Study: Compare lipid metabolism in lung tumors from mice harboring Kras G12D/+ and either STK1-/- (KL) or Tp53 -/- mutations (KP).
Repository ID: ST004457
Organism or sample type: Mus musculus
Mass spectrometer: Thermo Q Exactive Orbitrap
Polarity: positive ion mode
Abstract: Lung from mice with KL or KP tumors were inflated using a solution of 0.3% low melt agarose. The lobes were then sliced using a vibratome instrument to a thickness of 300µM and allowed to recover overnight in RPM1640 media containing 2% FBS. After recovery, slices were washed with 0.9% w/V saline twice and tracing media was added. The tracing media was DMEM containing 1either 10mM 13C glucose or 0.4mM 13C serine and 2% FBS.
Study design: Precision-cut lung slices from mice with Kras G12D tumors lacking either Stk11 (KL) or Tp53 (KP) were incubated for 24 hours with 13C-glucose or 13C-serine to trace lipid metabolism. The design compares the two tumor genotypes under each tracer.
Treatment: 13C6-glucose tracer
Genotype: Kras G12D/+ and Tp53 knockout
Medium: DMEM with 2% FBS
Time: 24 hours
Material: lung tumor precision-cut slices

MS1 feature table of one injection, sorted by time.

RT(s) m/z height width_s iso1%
934 1005.868 1.8e6 29 -
934 934.822 1.5e6 29 -
934 826.689 1.4e6 12 -
934 591.571 1.1e6 8 42
934 906.783 8.2e5 19 81
934 627.611 8.0e5 5 -
934 749.699 7.5e5 23 -
935 957.858 5.8e6 32 55
935 981.864 2.2e6 29 60
935 831.767 2.2e6 14 56
935 960.803 1.2e6 27 -
935 609.582 1.1e6 8 40
935 835.780 9.7e5 8 -
935 823.679 9.6e5 8 52
935 932.807 7.6e5 16 66
935 828.743 4.9e6 16 59
935 827.753 1.7e6 10 -
935 900.704 1.6e6 13 59
935 825.746 1.5e6 11 65
935 909.788 1.5e6 28 -
935 1007.873 1.3e6 32 85
935 682.689 7.3e5 6 -
936 857.748 1.8e6 13 45
936 824.743 1.7e6 11 -
936 626.608 1.5e6 8 -
936 935.826 1.1e6 24 -
936 829.762 7.6e5 13 -
936 827.692 7.3e5 16 -
936 879.763 1.9e6 18 -
936 681.685 7.4e5 7 -
938 878.759 3.3e6 17 -
938 748.696 1.4e6 25 -
938 926.799 1.3e6 7 -
938 889.762 1.0e6 22 -
938 682.598 8.3e5 7 -
938 910.785 6.5e6 20 68
938 1054.296 3.7e6 6 89
938 886.810 2.6e6 28 -
938 978.760 1.6e6 17 -
938 686.641 1.3e6 6 44
938 897.695 1.1e6 14 -
938 668.673 1.1e6 6 35
938 855.729 1.0e6 6 -
938 913.800 1.0e6 34 -
938 571.472 8.1e5 16 -
939 925.736 1.9e6 10 62
939 930.756 1.5e6 28 -
939 697.589 1.4e6 14 -
940 953.756 2.4e6 22 -
940 650.662 7.9e5 6 -
941 929.748 3.5e6 26 -
941 698.592 7.5e5 14 -
941 977.757 1.9e6 24 -
943 690.675 1.2e6 7 -
944 944.826 9.0e5 13 52
944 931.755 7.5e5 10 -
944 902.780 3.4e6 21 -
944 954.760 1.4e6 26 -
944 899.728 1.0e6 8 50
944 672.665 8.1e5 7 58
945 744.656 1.4e6 17 -
946 742.649 8.0e6 18 -
946 856.746 1.4e6 13 -
946 965.810 8.9e5 13 -
946 1016.770 7.0e6 12 68
946 1733.465 1.7e6 17 -
946 898.727 1.5e6 10 -
946 895.706 1.5e6 19 44
946 1728.509 1.3e6 12 -
946 1024.735 1.0e6 12 -
946 1493.022 7.9e5 9 -
947 602.522 2.7e6 9 21
947 914.792 2.7e6 19 65
947 1001.755 9.7e5 13 -
947 599.503 8.1e6 11 53
947 901.736 1.7e6 9 54
947 814.671 9.5e5 6 -
948 577.519 2.2e6 34 -
948 1729.515 9.8e5 10 40
948 1469.022 8.6e6 9 103
948 893.699 7.9e6 23 56
948 879.731 6.4e6 22 24
948 601.519 6.1e6 9 -
948 743.653 4.9e6 19 -
948 1734.469 1.1e6 14 -
948 1727.507 1.1e6 13 -
948 1002.760 9.0e5 12 -
949 1451.996 8.5e6 9 88
949 1473.977 3.7e6 9 87
949 903.784 2.2e6 21 -
949 1472.032 1.5e6 8 42
949 1783.482 8.4e5 17 -
949 855.743 1.6e6 12 -
949 950.719 1.1e6 16 -
949 578.523 9.7e5 27 -
950 1732.462 1.2e6 14 -
950 947.709 1.0e6 13 -
952 944.717 2.2e6 28 -
952 934.852 1.1e6 19 -
953 868.761 9.9e5 5 -
